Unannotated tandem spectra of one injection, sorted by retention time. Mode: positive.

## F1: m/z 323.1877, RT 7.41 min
* 121.1003 | 25
* 195.0502 | 22
* 228.1290 | 18
* 242.9725 | 18
* 253.1633 | 23
* 278.0806 | 18
* 281.0768 | 100
* 282.0888 | 40
* 290.1693 | 31
* 294.0770 | 44
* 299.1540 | 18
* 314.1883 | 78
* 314.6907 | 26
* 323.1844 | 21

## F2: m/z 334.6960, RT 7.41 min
* 95.0840 | 24
* 121.1007 | 24
* 123.1177 | 28
* 147.1187 | 35
* 159.0302 | 29
* 177.0442 | 63
* 195.0513 | 62
* 252.1426 | 36
* 266.1319 | 28
* 314.1806 | 73
* 314.6824 | 62
* 323.1881 | 100
* 323.6880 | 50
* 332.1969 | 32

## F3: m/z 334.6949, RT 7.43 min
* 95.0850 | 26
* 133.1024 | 16
* 137.1309 | 17
* 147.1169 | 22
* 177.0448 | 57
* 195.0541 | 46
* 247.0849 | 21
* 272.1525 | 28
* 281.1596 | 15
* 288.1532 | 15
* 294.1691 | 18
* 314.1815 | 82
* 323.1877 | 100
* 323.6870 | 16

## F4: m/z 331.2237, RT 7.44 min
* 81.0309 | 85
* 93.0664 | 10
* 111.0424 | 44
* 129.0513 | 11
* 164.1507 | 18
* 177.0449 | 17
* 195.0547 | 23
* 203.1835 | 16
* 237.0560 | 12
* 243.1363 | 18
* 243.1705 | 100
* 243.2150 | 10
* 281.1963 | 10
* 323.1825 | 31

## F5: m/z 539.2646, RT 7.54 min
* 95.0099 | 20
* 244.0635 | 22
* 272.0555 | 62
* 278.1575 | 23
* 281.0782 | 63
* 313.1411 | 36
* 331.1324 | 19
* 359.1299 | 30
* 377.1416 | 28
* 419.1909 | 19
* 437.1887 | 22
* 507.5011 | 30
* 521.2031 | 18
* 539.2596 | 100

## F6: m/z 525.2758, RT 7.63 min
* 146.0650 | 4
* 159.1171 | 4
* 181.0882 | 7
* 190.0537 | 4
* 200.0702 | 8
* 224.1066 | 8
* 226.1244 | 6
* 242.1175 | 100
* 243.1219 | 16
* 284.1849 | 4
* 438.2070 | 7
* 451.3129 | 4
* 522.2584 | 8
* 525.2730 | 16

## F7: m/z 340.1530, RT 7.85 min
* 98.9831 | 41
* 116.9909 | 11
* 134.0593 | 100
* 135.0607 | 27
* 152.0685 | 29
* 161.0944 | 37
* 163.0770 | 18
* 218.1119 | 38
* 219.1164 | 24
* 279.0693 | 13
* 283.1340 | 12
* 316.1003 | 20
* 338.1067 | 26
* 340.1559 | 64

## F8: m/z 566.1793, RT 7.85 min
* 210.0877 | 7
* 283.0428 | 7
* 287.0741 | 10
* 288.0560 | 7
* 288.0863 | 45
* 289.0854 | 7
* 310.1042 | 10
* 322.0750 | 9
* 323.0802 | 7
* 324.1181 | 13
* 335.1215 | 7
* 338.1009 | 11
* 563.2010 | 6
* 566.1832 | 100

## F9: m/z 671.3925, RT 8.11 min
* 125.0571 | 6
* 243.1726 | 15
* 345.2395 | 61
* 346.2452 | 24
* 349.1414 | 100
* 350.1445 | 13

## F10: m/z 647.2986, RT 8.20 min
* 243.1709 | 4
* 321.1452 | 42
* 322.1496 | 9
* 345.2392 | 6
* 346.2415 | 6
* 349.1410 | 100
* 350.1436 | 19
* 351.1425 | 3
* 390.1675 | 4

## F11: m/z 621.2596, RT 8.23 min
* 252.1384 | 12
* 282.1471 | 7
* 284.0576 | 6
* 310.0744 | 6
* 310.1062 | 10
* 324.0869 | 6
* 325.0939 | 6
* 338.1017 | 30
* 339.1061 | 7
* 340.1173 | 30
* 341.1198 | 8
* 420.1462 | 14
* 421.1447 | 7
* 621.2604 | 100

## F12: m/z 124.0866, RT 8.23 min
* 84.9619 | 5
* 124.0854 | 100

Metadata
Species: Citrus sinensis
MS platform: maXis 4G
Preparation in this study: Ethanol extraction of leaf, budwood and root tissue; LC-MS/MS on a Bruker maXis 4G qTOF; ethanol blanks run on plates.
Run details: strain: Valencia scion; material: Roots; setting: orchard grove; genotype: rootstock Swingle; extract: ethanol; disease rating: 5; health: Sick
Title: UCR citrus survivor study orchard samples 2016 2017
